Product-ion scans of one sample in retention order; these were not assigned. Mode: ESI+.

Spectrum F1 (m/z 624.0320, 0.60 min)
269.935; 0.02
289.943; 0.02
309.949; 0.02
331.952; 0.04
333.949; 0.01
351.962; 0.01
393.972; 0.05
413.975; 0.03
415.973; 0.02
455.988; 0.03
457.981; 0.01
475.994; 0.03
477.988; 0.07
478.993; 0.01
540.006; 0.14
541.010; 0.03
558.014; 0.06
622.030; 1.00
624.035; 0.03

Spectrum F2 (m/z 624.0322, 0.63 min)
247.931; 0.01
269.935; 0.01
274.933; 0.01
289.944; 0.02
290.928; 0.01
291.939; 0.01
311.942; 0.01
331.955; 0.03
351.956; 0.04
352.943; 0.01
353.952; 0.01
391.976; 0.01
393.968; 0.05
413.977; 0.02
415.971; 0.04
455.986; 0.03
457.980; 0.02
475.994; 0.04
477.990; 0.06
540.006; 0.14
541.010; 0.02
558.016; 0.05
622.029; 1.00
624.032; 0.04

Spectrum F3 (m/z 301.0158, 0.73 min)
106.053; 0.02
107.060; 0.11
108.068; 0.25
109.070; 0.03
130.064; 0.02
142.050; 0.02
143.061; 0.01
157.066; 0.01
158.068; 0.02
159.078; 0.03
160.082; 0.01
169.062; 0.07
170.070; 0.04
171.069; 0.02
180.953; 0.01
184.073; 0.02
185.082; 0.41
186.089; 1.00
187.092; 0.13
204.032; 0.14
205.034; 0.03
206.029; 0.05
219.044; 0.08
220.047; 0.03
221.058; 0.52
222.060; 0.07
223.056; 0.22
224.065; 0.02

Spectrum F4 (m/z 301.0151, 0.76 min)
106.053; 0.02
107.060; 0.16
108.068; 0.25
109.073; 0.03
116.999; 0.01
133.100; 0.01
146.073; 0.02
158.070; 0.02
159.079; 0.05
160.082; 0.02
168.055; 0.04
169.064; 0.08
170.070; 0.05
171.070; 0.01
184.072; 0.04
185.082; 0.61
186.089; 1.00
187.091; 0.10
194.046; 0.02
204.031; 0.16
205.039; 0.03
206.028; 0.06
219.042; 0.11
220.050; 0.02
221.058; 0.66
222.062; 0.10
223.055; 0.22
224.061; 0.02

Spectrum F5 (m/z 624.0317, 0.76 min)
204.976; 0.01
267.937; 0.01
269.934; 0.01
289.943; 0.02
309.953; 0.01
329.960; 0.01
331.952; 0.02
351.962; 0.02
353.957; 0.02
393.970; 0.04
413.975; 0.02
415.971; 0.03
455.987; 0.04
457.981; 0.01
475.995; 0.04
477.990; 0.07
478.988; 0.01
494.007; 0.01
540.006; 0.16
541.008; 0.03
558.016; 0.07
559.019; 0.01
622.029; 1.00
624.032; 0.03

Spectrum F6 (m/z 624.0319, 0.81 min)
125.991; 0.01
287.946; 0.01
289.945; 0.02
331.953; 0.02
333.948; 0.01
351.961; 0.01
353.955; 0.01
393.969; 0.03
395.967; 0.01
413.979; 0.02
415.973; 0.02
455.986; 0.04
475.992; 0.03
477.989; 0.05
540.006; 0.13
541.006; 0.02
558.015; 0.05
622.029; 1.00
624.035; 0.05

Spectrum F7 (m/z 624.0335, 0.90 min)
269.938; 0.01
329.957; 0.01
331.953; 0.01
351.958; 0.01
393.972; 0.03
413.976; 0.03
415.975; 0.02
455.987; 0.02
475.992; 0.03
477.989; 0.05
540.006; 0.15
541.010; 0.02
558.016; 0.04
559.014; 0.01
622.030; 1.00
624.033; 0.03

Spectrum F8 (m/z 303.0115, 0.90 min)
107.061; 0.08
108.067; 0.29
109.069; 0.07
123.082; 0.04
143.879; 0.04
158.073; 0.05
159.078; 0.08
159.112; 0.10
160.115; 0.06
162.055; 0.04
165.010; 0.04
169.063; 0.17
170.068; 0.05
185.082; 0.58
186.088; 1.00
186.124; 0.06
187.093; 0.18
194.953; 0.04
196.053; 0.04
201.164; 0.05
204.033; 0.05
206.026; 0.06
219.041; 0.06
220.781; 0.04
221.057; 0.51
222.061; 0.07
223.056; 0.19
257.149; 0.04

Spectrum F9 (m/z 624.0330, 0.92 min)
125.992; 0.01
287.946; 0.01
289.942; 0.01
290.926; 0.01
331.953; 0.02
351.961; 0.02
393.971; 0.04
413.975; 0.02
415.973; 0.02
455.988; 0.03
475.993; 0.04
477.988; 0.07
478.992; 0.01
540.006; 0.17
541.009; 0.02
558.018; 0.04
622.030; 1.00
624.034; 0.03

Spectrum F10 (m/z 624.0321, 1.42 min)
125.992; 0.01
269.937; 0.01
289.941; 0.02
291.938; 0.01
329.957; 0.01
331.953; 0.03
333.945; 0.01
351.960; 0.02
373.963; 0.01
393.969; 0.03
413.976; 0.02
415.971; 0.03
455.986; 0.04
457.981; 0.02
475.995; 0.03
476.995; 0.01
477.988; 0.07
540.006; 0.13
541.006; 0.01
558.015; 0.05
622.029; 1.00
624.032; 0.04

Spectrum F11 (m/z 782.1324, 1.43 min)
103.051; 0.02
143.074; 0.04
144.080; 1.00
145.084; 0.08
146.064; 0.02
146.083; 0.02
146.111; 0.02
161.106; 0.32
162.113; 0.06
217.046; 0.02
292.917; 0.02
314.935; 0.02
351.120; 0.02
469.659; 0.02
479.558; 0.02
539.995; 0.02
540.028; 0.02
561.785; 0.02
581.699; 0.02
621.130; 0.02
622.029; 0.24
622.207; 0.02
622.240; 0.02
623.028; 0.03
624.042; 0.02
638.137; 0.02
705.385; 0.02
758.951; 0.02

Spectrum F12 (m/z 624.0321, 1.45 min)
269.935; 0.01
287.946; 0.01
289.945; 0.02
290.921; 0.01
329.958; 0.01
331.953; 0.02
349.957; 0.01
351.960; 0.02
393.970; 0.05
413.979; 0.04
415.968; 0.04
455.991; 0.04
457.984; 0.01
475.992; 0.04
477.990; 0.06
478.985; 0.02
540.005; 0.15
541.007; 0.01
558.016; 0.06
559.017; 0.01
622.029; 1.00
624.035; 0.03

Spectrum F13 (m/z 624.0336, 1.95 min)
269.937; 0.01
289.942; 0.02
290.927; 0.01
291.938; 0.02
329.958; 0.01
331.952; 0.03
351.959; 0.02
353.954; 0.01
393.971; 0.06
395.967; 0.01
413.976; 0.03
415.971; 0.02
455.986; 0.03
457.985; 0.01
475.991; 0.04
477.989; 0.06
540.006; 0.13
541.010; 0.03
558.016; 0.06
622.029; 1.00
624.031; 0.03

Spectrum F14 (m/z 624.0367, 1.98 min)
125.990; 0.01
269.935; 0.01
274.932; 0.01
287.948; 0.02
289.943; 0.01
291.942; 0.01
292.927; 0.01
311.948; 0.01
329.959; 0.02
331.953; 0.03
333.949; 0.02
351.958; 0.02
353.954; 0.01
373.961; 0.01
393.968; 0.05
413.976; 0.03
415.972; 0.04
455.986; 0.04
457.986; 0.01
475.993; 0.06
477.987; 0.07
478.989; 0.01
540.006; 0.15
541.012; 0.03
558.016; 0.05
559.019; 0.01
622.030; 1.00
624.033; 0.02

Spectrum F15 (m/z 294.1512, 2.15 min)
115.958; 0.07
116.002; 0.06
119.048; 0.20
121.072; 0.08
126.054; 0.07
129.103; 0.07
136.084; 0.07
139.089; 0.06
144.081; 0.20
146.947; 0.06
147.044; 1.00
150.916; 0.09
153.961; 0.06
159.119; 0.07
177.123; 0.06
183.021; 0.06
186.124; 0.08
186.935; 0.07
187.025; 0.07
189.154; 0.06
195.122; 0.06
218.933; 0.06
219.119; 0.06
229.945; 0.10
243.907; 0.08
244.875; 0.11
249.920; 0.06
250.905; 0.07

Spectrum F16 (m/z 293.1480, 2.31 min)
84.942; 0.10
95.049; 0.12
115.959; 0.18
117.071; 0.13
117.962; 0.17
118.064; 0.11
119.051; 0.23
119.086; 0.16
133.093; 0.12
133.969; 0.15
133.993; 0.15
136.074; 0.27
147.043; 1.00
149.980; 0.12
156.075; 0.11
158.959; 0.11
168.919; 0.12
186.995; 0.12
204.944; 0.11
217.105; 0.12
221.881; 0.10
226.899; 0.12
231.926; 0.10
242.126; 0.11
247.087; 0.10
250.892; 0.11
251.863; 0.11
261.859; 0.11

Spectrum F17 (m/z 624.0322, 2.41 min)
247.929; 0.01
267.942; 0.01
269.935; 0.01
287.947; 0.01
289.942; 0.02
290.927; 0.01
291.934; 0.01
331.953; 0.02
333.947; 0.01
351.959; 0.01
353.956; 0.01
371.970; 0.01
393.970; 0.05
395.971; 0.01
411.983; 0.01
413.975; 0.03
415.972; 0.03
455.987; 0.04
457.980; 0.02
475.994; 0.05
477.989; 0.07
478.991; 0.03
540.007; 0.16
541.009; 0.02
558.016; 0.05
559.020; 0.02
622.029; 1.00
624.036; 0.03

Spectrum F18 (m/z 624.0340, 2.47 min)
269.935; 0.01
289.943; 0.02
292.926; 0.01
331.954; 0.02
351.960; 0.01
393.967; 0.03
395.967; 0.01
413.976; 0.02
415.973; 0.03
455.987; 0.03
457.981; 0.02
475.992; 0.05
477.988; 0.07
540.006; 0.16
541.008; 0.01
558.016; 0.06
622.029; 1.00
624.033; 0.03

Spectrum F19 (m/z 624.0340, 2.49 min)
125.990; 0.01
331.952; 0.02
351.958; 0.02
353.951; 0.01
373.965; 0.01
391.981; 0.01
393.970; 0.04
413.978; 0.03
415.972; 0.02
455.986; 0.03
457.983; 0.01
475.995; 0.05
477.989; 0.07
478.983; 0.01
540.006; 0.14
541.008; 0.03
558.017; 0.04
622.029; 1.00
624.032; 0.03

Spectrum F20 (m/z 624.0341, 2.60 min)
269.935; 0.02
274.931; 0.02
287.948; 0.01
289.941; 0.02
290.927; 0.01
329.962; 0.01
331.953; 0.03
351.957; 0.02
373.967; 0.01
393.969; 0.04
413.976; 0.02
415.972; 0.03
455.987; 0.04
456.981; 0.01
457.982; 0.02
475.994; 0.04
477.988; 0.06
540.005; 0.16
541.008; 0.02
558.015; 0.04
559.021; 0.01
621.831; 0.01
622.030; 1.00
624.037; 0.03

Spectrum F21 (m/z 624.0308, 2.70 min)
269.937; 0.02
274.936; 0.01
287.949; 0.01
289.945; 0.02
290.927; 0.02
291.938; 0.01
311.950; 0.01
329.957; 0.02
331.954; 0.02
351.959; 0.01
353.958; 0.01
373.963; 0.01
393.969; 0.04
411.980; 0.01
413.978; 0.04
415.972; 0.02
455.986; 0.04
475.994; 0.04
477.991; 0.06
540.005; 0.17
541.006; 0.02
558.014; 0.06
559.028; 0.01
622.030; 1.00
624.034; 0.03

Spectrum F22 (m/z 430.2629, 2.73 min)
129.100; 0.17
131.931; 0.13
139.028; 0.14
143.117; 1.00
156.102; 0.13
171.111; 0.67
201.129; 0.16
207.132; 0.14
208.098; 0.13
211.179; 0.14
227.957; 0.14
228.138; 0.16
232.032; 0.13
249.157; 0.13
255.097; 0.16
262.168; 0.13
270.148; 0.16
271.129; 0.13
289.359; 0.13
290.919; 0.14
297.174; 0.13
300.094; 0.13
313.223; 0.14
317.091; 0.13
327.219; 0.13
341.220; 0.20
357.939; 0.13
386.864; 0.14

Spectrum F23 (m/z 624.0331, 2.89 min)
125.990; 0.02
287.947; 0.01
289.943; 0.01
290.924; 0.01
291.938; 0.02
309.943; 0.01
311.949; 0.02
329.961; 0.01
331.954; 0.03
351.958; 0.02
353.956; 0.01
373.968; 0.01
393.971; 0.04
411.976; 0.01
413.980; 0.02
415.973; 0.02
455.989; 0.03
475.994; 0.04
477.988; 0.07
478.974; 0.01
540.006; 0.18
541.008; 0.02
558.017; 0.05
559.020; 0.01
622.030; 1.00
624.029; 0.03

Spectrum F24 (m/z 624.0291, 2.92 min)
267.936; 0.01
269.938; 0.01
289.941; 0.01
291.937; 0.01
331.955; 0.03
351.961; 0.02
353.956; 0.02
393.970; 0.03
395.971; 0.01
413.977; 0.03
415.973; 0.03
455.985; 0.03
475.994; 0.03
477.988; 0.06
478.980; 0.01
540.006; 0.12
541.009; 0.03
558.016; 0.06
622.029; 1.00
624.033; 0.03

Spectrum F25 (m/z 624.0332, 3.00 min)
125.991; 0.02
247.935; 0.01
269.936; 0.01
289.940; 0.02
329.959; 0.01
331.954; 0.03
351.958; 0.02
352.946; 0.01
353.955; 0.01
393.971; 0.03
411.982; 0.01
413.975; 0.02
415.972; 0.02
455.988; 0.04
457.984; 0.02
475.994; 0.04
477.988; 0.07
478.985; 0.01
540.005; 0.17
541.007; 0.02
558.015; 0.05
559.013; 0.01
622.029; 1.00
624.031; 0.03

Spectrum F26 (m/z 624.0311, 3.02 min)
247.931; 0.01
289.943; 0.02
291.939; 0.01
311.945; 0.01
329.961; 0.01
331.952; 0.02
333.947; 0.01
351.959; 0.02
393.971; 0.04
413.977; 0.06
415.974; 0.03
455.985; 0.03
457.982; 0.01
475.994; 0.04
477.990; 0.07
478.988; 0.01
540.006; 0.17
541.007; 0.02
558.017; 0.04
602.026; 0.01
622.029; 1.00
624.036; 0.04

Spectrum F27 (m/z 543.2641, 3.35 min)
101.103; 0.07
110.070; 0.30
166.062; 0.09
167.095; 0.19
182.077; 0.08
195.085; 0.12
225.106; 0.07
237.136; 0.12
279.133; 1.00
280.137; 0.10
281.137; 0.13
294.153; 0.07
318.197; 0.07
322.157; 0.07
324.135; 0.12
336.204; 0.14
337.209; 0.11
374.139; 0.09
380.138; 0.08
393.221; 0.09
439.155; 0.22
440.155; 0.08
478.227; 0.07
482.190; 0.14
492.168; 0.09
510.192; 0.10
522.270; 0.08
539.219; 0.07

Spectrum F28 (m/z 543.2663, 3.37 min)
110.071; 0.40
111.077; 0.07
126.133; 0.05
136.072; 0.04
166.060; 0.08
171.148; 0.05
182.079; 0.06
195.088; 0.12
213.086; 0.05
237.134; 0.08
238.138; 0.04
279.133; 1.00
280.137; 0.25
292.214; 0.05
294.150; 0.04
302.091; 0.08
318.189; 0.06
324.132; 0.15
332.156; 0.05
336.203; 0.27
350.137; 0.04
393.224; 0.05
421.147; 0.06
439.157; 0.20
482.198; 0.07
510.194; 0.17
511.193; 0.05
522.262; 0.10

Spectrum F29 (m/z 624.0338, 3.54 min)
288.930; 0.01
289.943; 0.02
291.937; 0.01
331.953; 0.02
351.959; 0.03
373.968; 0.01
393.969; 0.04
395.966; 0.01
413.975; 0.02
414.956; 0.01
415.974; 0.02
455.986; 0.04
457.982; 0.02
475.996; 0.03
477.988; 0.05
540.006; 0.14
541.010; 0.03
558.018; 0.05
622.029; 1.00
624.033; 0.03

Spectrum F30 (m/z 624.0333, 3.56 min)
206.970; 0.01
269.938; 0.01
289.949; 0.01
331.955; 0.03
351.961; 0.02
393.970; 0.03
413.977; 0.02
415.973; 0.03
455.987; 0.02
475.991; 0.03
477.987; 0.06
478.991; 0.02
540.005; 0.14
541.007; 0.02
558.017; 0.05
622.030; 1.00
624.029; 0.03

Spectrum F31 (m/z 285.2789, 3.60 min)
92.050; 0.29
93.056; 0.13
101.999; 0.09
103.062; 0.13
108.044; 0.50
109.050; 0.23
115.053; 0.08
117.092; 0.08
121.076; 0.08
130.017; 0.13
145.062; 0.10
149.058; 0.10
154.048; 0.11
155.093; 0.11
156.009; 1.00
157.016; 0.18
158.013; 0.15
161.056; 0.09
169.998; 0.09
174.892; 0.08
184.071; 0.08
200.067; 0.08
220.035; 0.08
226.875; 0.09
230.198; 0.08
238.112; 0.08
256.063; 0.09
266.966; 0.08

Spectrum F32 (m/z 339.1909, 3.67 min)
117.895; 0.07
120.078; 0.18
123.086; 0.09
124.990; 0.07
127.092; 0.08
135.070; 0.08
136.074; 0.22
137.083; 0.13
145.081; 0.08
151.073; 0.21
154.086; 0.09
156.990; 0.08
163.089; 0.09
167.036; 0.12
173.130; 0.08
178.082; 0.12
194.124; 0.08
196.095; 1.00
197.078; 0.37
197.104; 0.22
203.019; 0.09
235.122; 0.08
248.896; 0.10
265.083; 0.09
267.114; 0.08
293.154; 0.08
296.140; 0.09
300.063; 0.08

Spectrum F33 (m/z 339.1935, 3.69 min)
120.076; 0.19
124.957; 0.12
130.094; 0.11
136.079; 0.16
137.066; 0.11
141.105; 0.11
164.071; 0.23
166.941; 0.11
171.109; 0.12
180.104; 0.12
181.093; 0.13
182.079; 0.12
184.114; 0.11
194.112; 0.16
196.095; 1.00
197.084; 0.26
198.093; 0.11
200.999; 0.11
217.055; 0.14
244.127; 0.11
248.119; 0.13
263.095; 0.11
267.151; 0.12
273.886; 0.17
293.158; 0.11
295.245; 0.11
296.986; 0.11
321.905; 0.13

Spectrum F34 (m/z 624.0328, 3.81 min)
290.929; 0.01
331.952; 0.02
351.962; 0.02
353.956; 0.01
373.962; 0.01
393.971; 0.06
395.967; 0.01
413.979; 0.03
415.972; 0.03
455.989; 0.04
457.983; 0.02
475.991; 0.03
477.988; 0.05
478.983; 0.01
519.989; 0.01
540.006; 0.14
541.007; 0.03
558.017; 0.05
559.019; 0.01
622.030; 1.00
624.033; 0.02

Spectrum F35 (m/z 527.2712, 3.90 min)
110.071; 0.19
120.082; 0.13
127.094; 0.12
136.081; 0.22
141.105; 0.18
158.095; 0.14
166.060; 0.24
169.099; 0.19
170.101; 0.23
171.108; 0.21
181.104; 0.36
187.106; 1.00
188.111; 0.30
192.076; 0.14
200.146; 0.13
201.084; 0.15
209.104; 0.60
209.170; 0.13
211.108; 0.12
215.138; 0.16
241.124; 0.13
298.132; 0.20
322.187; 0.44
330.069; 0.13
341.231; 0.16
376.193; 0.15
404.686; 0.14
458.210; 0.15

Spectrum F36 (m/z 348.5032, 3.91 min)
103.055; 0.09
109.076; 0.09
120.082; 1.00
132.081; 0.11
144.087; 0.09
151.004; 0.08
158.050; 0.12
160.036; 0.11
191.117; 0.15
192.117; 0.09
198.096; 0.10
204.063; 0.10
217.067; 0.09
229.267; 0.09
230.066; 0.11
233.067; 0.10
237.096; 0.11
238.901; 0.11
247.932; 0.18
250.099; 0.10
259.977; 0.09
270.972; 0.11
272.867; 0.09
283.141; 0.09
289.102; 0.13
295.108; 0.09
317.926; 0.11
344.942; 0.09

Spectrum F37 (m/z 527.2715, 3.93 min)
104.122; 0.16
110.072; 0.36
120.076; 0.26
126.063; 0.15
129.103; 0.19
141.094; 0.15
151.943; 0.14
166.060; 0.21
170.074; 0.15
181.106; 0.30
182.089; 0.22
187.108; 1.00
190.035; 0.18
200.140; 0.15
201.090; 0.30
207.149; 0.15
209.104; 0.73
210.100; 0.17
216.104; 0.15
241.146; 0.17
247.081; 0.22
298.137; 0.22
305.966; 0.16
310.990; 0.16
322.186; 0.44
343.051; 0.20
383.232; 0.15
438.805; 0.15

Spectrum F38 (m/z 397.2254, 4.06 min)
99.028; 0.14
114.868; 0.13
120.081; 0.51
121.083; 0.21
129.102; 0.74
137.113; 0.14
139.087; 0.15
152.146; 0.16
173.128; 1.00
184.107; 0.29
194.146; 0.14
195.900; 0.14
197.161; 0.17
203.135; 0.16
209.092; 0.55
211.105; 0.14
226.117; 0.29
233.165; 0.28
250.983; 0.14
258.164; 0.17
285.182; 0.14
289.942; 0.16
303.183; 0.27
331.725; 0.14
367.650; 0.14
373.184; 0.19
391.205; 0.20
393.223; 0.15

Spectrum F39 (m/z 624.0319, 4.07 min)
269.937; 0.01
287.945; 0.02
289.943; 0.01
331.953; 0.03
333.951; 0.01
351.963; 0.02
393.971; 0.04
395.960; 0.01
413.978; 0.03
415.972; 0.03
455.989; 0.03
457.980; 0.01
475.992; 0.04
477.990; 0.05
540.006; 0.16
541.007; 0.02
558.017; 0.05
622.030; 1.00
624.034; 0.03

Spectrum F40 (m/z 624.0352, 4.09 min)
125.991; 0.02
235.213; 0.01
247.934; 0.01
269.937; 0.01
287.945; 0.02
288.928; 0.01
289.939; 0.02
311.947; 0.01
329.954; 0.01
331.957; 0.02
333.953; 0.01
351.963; 0.02
352.945; 0.01
373.962; 0.02
393.971; 0.04
413.975; 0.03
415.971; 0.02
455.984; 0.03
475.993; 0.04
477.989; 0.07
540.004; 0.14
541.009; 0.01
558.015; 0.06
559.011; 0.01
622.028; 1.00
624.034; 0.02

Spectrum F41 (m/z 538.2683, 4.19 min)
120.077; 0.17
129.110; 0.15
136.075; 1.00
140.068; 0.17
164.084; 0.12
171.111; 0.19
178.998; 0.13
184.100; 0.14
188.068; 0.17
191.086; 0.15
205.094; 0.18
214.160; 0.13
235.097; 0.12
247.037; 0.12
265.112; 0.15
281.087; 0.13
294.006; 0.13
321.039; 0.13
326.159; 0.13
337.017; 0.14
357.090; 0.13
362.118; 0.13
370.179; 0.15
373.147; 0.13
403.694; 0.13
421.205; 0.12
459.185; 0.12
478.674; 0.15

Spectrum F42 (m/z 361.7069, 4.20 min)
110.093; 0.09
111.092; 0.10
120.081; 0.34
123.077; 0.10
128.108; 0.16
129.103; 1.00
130.074; 0.10
146.081; 0.10
152.097; 0.09
153.094; 0.09
167.082; 0.23
173.128; 0.60
182.067; 0.10
183.120; 0.09
184.106; 0.14
203.047; 0.10
204.031; 0.10
209.091; 0.34
212.082; 0.10
217.058; 0.09
226.119; 0.36
227.116; 0.11
244.127; 0.24
245.127; 0.11
248.179; 0.14
253.183; 0.11
258.157; 0.18
311.144; 0.10

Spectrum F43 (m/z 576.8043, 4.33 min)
120.083; 0.25
121.084; 0.14
136.081; 0.10
141.102; 0.46
153.979; 0.09
157.136; 0.15
169.098; 0.51
181.103; 0.11
189.127; 0.12
192.076; 0.30
209.103; 1.00
210.105; 0.26
215.138; 0.12
235.117; 0.09
251.158; 0.15
277.116; 0.12
279.136; 0.10
286.175; 0.64
298.137; 0.14
310.172; 0.10
322.187; 0.48
336.086; 0.09
403.155; 0.11
406.086; 0.10
411.217; 0.13
419.241; 0.10
425.743; 0.10
528.248; 0.10

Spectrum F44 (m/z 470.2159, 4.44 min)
44.967; 0.05
112.073; 0.06
113.070; 0.05
133.084; 0.05
163.131; 0.05
167.070; 1.00
168.074; 0.17
168.093; 0.05
171.117; 0.05
193.087; 0.09
195.084; 0.09
199.082; 0.06
206.098; 0.05
209.080; 0.39
211.112; 0.06
214.110; 0.05
231.063; 0.05
261.132; 0.05
278.138; 0.06
319.108; 0.08
337.069; 0.06
347.750; 0.07
379.216; 0.05
393.216; 0.05
400.931; 0.05
414.327; 0.06
426.969; 0.06
463.253; 0.05

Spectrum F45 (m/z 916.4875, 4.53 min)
132.097; 0.06
160.131; 0.05
162.131; 0.05
200.101; 0.11
299.168; 0.05
299.967; 0.06
315.172; 0.05
372.192; 0.06
394.298; 0.06
430.331; 0.11
518.570; 0.05
526.225; 0.05
561.973; 0.06
605.040; 0.06
622.024; 0.05
622.398; 0.06
625.636; 0.05
630.083; 0.05
687.570; 0.06
693.038; 0.07
709.477; 0.08
721.230; 0.05
741.058; 0.06
849.833; 0.05
882.445; 0.08
898.482; 0.09
899.556; 0.06
916.485; 1.00

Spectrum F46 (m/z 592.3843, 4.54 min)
136.074; 0.22
137.057; 0.14
140.107; 0.19
152.058; 0.14
162.128; 0.31
163.129; 0.27
180.138; 0.14
186.094; 0.14
234.936; 0.14
236.061; 0.14
248.144; 0.15
260.757; 0.14
265.056; 0.14
278.301; 0.14
321.078; 0.14
322.129; 0.15
332.189; 0.15
349.052; 0.15
387.161; 0.14
412.318; 0.19
423.837; 0.14
482.671; 0.15
529.231; 0.14
535.756; 0.14
574.367; 0.47
575.378; 0.32
576.392; 0.32
592.380; 1.00

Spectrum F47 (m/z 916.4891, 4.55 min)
140.107; 0.11
141.046; 0.07
141.077; 0.09
144.930; 0.09
161.129; 0.07
163.075; 0.08
163.121; 0.09
166.121; 0.08
273.221; 0.10
394.299; 0.07
430.310; 0.10
466.210; 0.08
520.663; 0.07
535.227; 0.07
536.930; 0.08
548.721; 0.08
584.030; 0.08
593.198; 0.07
606.655; 0.07
617.202; 0.08
642.674; 0.09
657.202; 0.08
658.140; 0.08
676.256; 0.07
754.778; 0.08
781.174; 0.08
850.354; 0.07
916.486; 1.00

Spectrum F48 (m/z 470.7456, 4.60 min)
121.101; 0.07
127.037; 0.07
129.103; 0.07
138.128; 0.09
140.107; 0.10
141.109; 0.09
145.048; 0.13
162.128; 0.59
213.173; 0.07
217.082; 0.07
230.165; 0.07
262.883; 0.10
301.066; 0.07
378.183; 0.07
391.189; 0.12
424.250; 0.08
432.342; 0.12
432.441; 0.07
433.348; 0.09
452.732; 0.11
458.325; 0.07
461.744; 0.60
462.242; 0.30
462.744; 0.11
463.248; 0.07
467.131; 0.07
467.161; 0.08
470.747; 1.00

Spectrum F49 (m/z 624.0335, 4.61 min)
248.985; 0.01
287.946; 0.01
289.942; 0.02
291.937; 0.01
316.945; 0.01
331.956; 0.02
351.959; 0.02
353.953; 0.02
371.962; 0.01
393.970; 0.05
413.975; 0.03
415.973; 0.03
455.988; 0.05
457.986; 0.02
475.994; 0.03
477.990; 0.06
478.981; 0.01
540.007; 0.16
541.006; 0.02
558.016; 0.04
622.028; 1.00
624.032; 0.03

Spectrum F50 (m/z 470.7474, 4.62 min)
95.086; 0.04
126.125; 0.04
127.039; 0.04
138.128; 0.03
140.109; 0.12
141.112; 0.07
142.120; 0.03
145.049; 0.10
162.127; 0.42
163.127; 0.06
166.120; 0.04
215.176; 0.03
347.094; 0.07
378.316; 0.04
391.182; 0.08
414.336; 0.08
415.331; 0.04
432.344; 0.26
433.347; 0.05
434.355; 0.04
452.735; 0.13
453.237; 0.06
453.742; 0.03
461.741; 0.92
462.242; 0.45
462.739; 0.19
463.236; 0.04
470.748; 1.00

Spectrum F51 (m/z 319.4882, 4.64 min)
98.975; 0.25
110.975; 0.25
112.993; 0.20
122.064; 0.20
137.120; 0.19
138.090; 0.35
140.109; 0.29
140.985; 0.25
141.114; 0.26
146.019; 0.20
158.996; 0.21
161.026; 0.19
162.128; 1.00
163.130; 0.20
177.004; 0.21
182.036; 0.44
189.009; 0.19
191.039; 0.38
196.092; 0.20
201.005; 0.38
219.018; 0.82
223.011; 0.18
232.092; 0.35
237.028; 0.36
242.058; 0.23
243.021; 0.22
255.110; 0.34
304.152; 0.24

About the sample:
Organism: Homo sapiens
MS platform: maXis
Study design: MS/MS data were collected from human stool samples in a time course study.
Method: maXis instrument, MS/MS
Material: stool
Title: Human Stool Study from Human Stool
Keywords: Human, Time Course, Stool
Accession: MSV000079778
